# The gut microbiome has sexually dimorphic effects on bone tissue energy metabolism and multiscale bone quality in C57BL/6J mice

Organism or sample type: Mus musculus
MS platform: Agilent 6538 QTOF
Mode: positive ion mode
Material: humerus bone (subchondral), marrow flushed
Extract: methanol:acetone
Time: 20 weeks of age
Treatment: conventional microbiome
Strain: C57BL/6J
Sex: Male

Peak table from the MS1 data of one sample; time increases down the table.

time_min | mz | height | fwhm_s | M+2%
20.12 | 217.103 | 3.5e3 | 10 | -
20.12 | 111.943 | 2.8e3 | 52 | -
20.12 | 156.887 | 2.3e3 | 72 | -
20.12 | 156.957 | 1.5e3 | 25 | -
20.12 | 172.861 | 1.1e3 | 15 | -
20.15 | 150.123 | 1.3e3 | 15 | -
20.15 | 250.174 | 1.1e3 | 12 | -
20.17 | 240.953 | 2.0e3 | 25 | -
20.17 | 245.095 | 1.9e3 | 27 | -
20.21 | 153.000 | 1.7e3 | 33 | -
20.21 | 100.074 | 1.3e3 | 16 | -
20.24 | 149.901 | 1.6e3 | 42 | -
20.24 | 130.155 | 1.3e3 | 16 | -
20.24 | 102.127 | 1.0e3 | 18 | -
20.26 | 141.957 | 6.8e3 | 10 | -
20.26 | 120.949 | 1.5e3 | 16 | -
20.26 | 114.985 | 1.3e3 | 16 | -
20.26 | 148.991 | 1.0e3 | 12 | -
20.28 | 136.057 | 4.2e3 | 44 | -
20.30 | 123.027 | 1.2e3 | 16 | -
20.33 | 141.953 | 7.0e3 | 38 | -
20.33 | 1221.976 | 2.3e3 | 294 | -
20.33 | 294.896 | 1.7e3 | 46 | -
20.33 | 266.954 | 1.1e3 | 12 | -
20.35 | 217.097 | 3.7e3 | 15 | -
20.35 | 134.887 | 2.2e3 | 18 | -
20.35 | 143.995 | 1.5e3 | 12 | -
20.35 | 191.952 | 1.3e3 | 8 | -
20.37 | 167.913 | 1.2e3 | 11 | -
20.40 | 112.987 | 1.5e3 | 16 | -
20.40 | 113.935 | 1.5e3 | 31 | -
20.40 | 146.077 | 1.4e3 | 8 | -
20.42 | 102.951 | 3.0e3 | 20 | -
20.42 | 125.087 | 2.8e3 | 50 | -
20.42 | 353.256 | 2.1e3 | 11 | -
20.42 | 114.914 | 1.1e3 | 8 | -
20.44 | 114.088 | 9.3e2 | 12 | -
20.46 | 176.986 | 1.5e3 | 49 | -
20.46 | 145.925 | 1.5e3 | 33 | -
20.46 | 226.906 | 1.3e3 | 10 | -
20.46 | 148.906 | 1.2e3 | 26 | -
20.49 | 126.961 | 1.8e3 | 22 | -
20.49 | 226.901 | 1.3e3 | 31 | -
20.49 | 297.164 | 1.3e3 | 12 | -
20.51 | 138.097 | 1.8e3 | 14 | -
20.51 | 109.099 | 1.6e3 | 15 | -
20.51 | 132.099 | 1.4e3 | 48 | -
20.51 | 250.174 | 1.0e3 | 7 | -
20.53 | 112.046 | 1.4e3 | 16 | -
20.55 | 116.928 | 3.9e3 | 159 | -
20.55 | 138.101 | 2.4e3 | 7 | -
20.55 | 193.928 | 1.7e3 | 34 | -
20.55 | 164.916 | 1.1e3 | 11 | -
20.58 | 133.008 | 1.4e3 | 7 | -
20.60 | 193.923 | 2.2e3 | 16 | -
20.60 | 125.984 | 1.9e3 | 63 | -
20.60 | 100.074 | 1.8e3 | 8 | -
20.60 | 240.958 | 1.5e3 | 8 | -
20.60 | 208.906 | 1.3e3 | 12 | -
20.60 | 116.958 | 1.1e3 | 11 | -
20.62 | 108.957 | 4.2e3 | 183 | -
20.67 | 134.887 | 2.1e3 | 7 | -
20.69 | 100.939 | 5.2e3 | 20 | -
20.69 | 226.906 | 1.5e3 | 10 | -
20.69 | 215.119 | 1.4e3 | 11 | -
20.71 | 158.976 | 2.9e3 | 16 | -
20.71 | 110.970 | 1.9e3 | 10 | -
20.71 | 270.912 | 1.1e3 | 15 | -
20.74 | 113.939 | 1.7e3 | 14 | -
20.74 | 112.987 | 1.6e3 | 23 | -
20.76 | 120.949 | 1.5e3 | 11 | -
20.76 | 243.936 | 1.2e3 | 12 | -
20.78 | 130.998 | 3.1e3 | 225 | -
20.78 | 109.099 | 1.6e3 | 10 | -
20.78 | 130.962 | 1.5e3 | 14 | -
20.78 | 220.927 | 1.4e3 | 18 | -
20.80 | 120.964 | 6.2e3 | 19 | -
20.80 | 193.991 | 2.1e3 | 131 | -
20.83 | 126.965 | 2.2e3 | 29 | -
20.83 | 111.940 | 2.1e3 | 19 | -
20.83 | 110.067 | 1.4e3 | 18 | -
20.85 | 123.054 | 3.9e3 | 294 | -
20.85 | 158.972 | 3.1e3 | 54 | -
20.85 | 138.097 | 1.6e3 | 14 | -
20.85 | 178.024 | 1.3e3 | 12 | -
20.85 | 121.968 | 1.3e3 | 18 | -
20.85 | 294.896 | 1.3e3 | 23 | -
20.87 | 152.901 | 1.9e3 | 34 | -
20.87 | 231.905 | 1.9e3 | 23 | -
20.87 | 220.932 | 1.7e3 | 60 | -
20.87 | 139.002 | 1.5e3 | 10 | -
20.89 | 120.968 | 5.5e3 | 23 | -
20.89 | 132.936 | 2.1e3 | 143 | -
20.89 | 134.988 | 2.0e3 | 104 | -
20.89 | 128.960 | 1.5e3 | 35 | -
20.89 | 105.068 | 1.1e3 | 5 | -
20.89 | 204.884 | 1.1e3 | 12 | -
20.92 | 114.955 | 3.9e3 | 16 | -
20.92 | 297.164 | 1.9e3 | 53 | -
20.92 | 204.889 | 1.1e3 | 18 | -
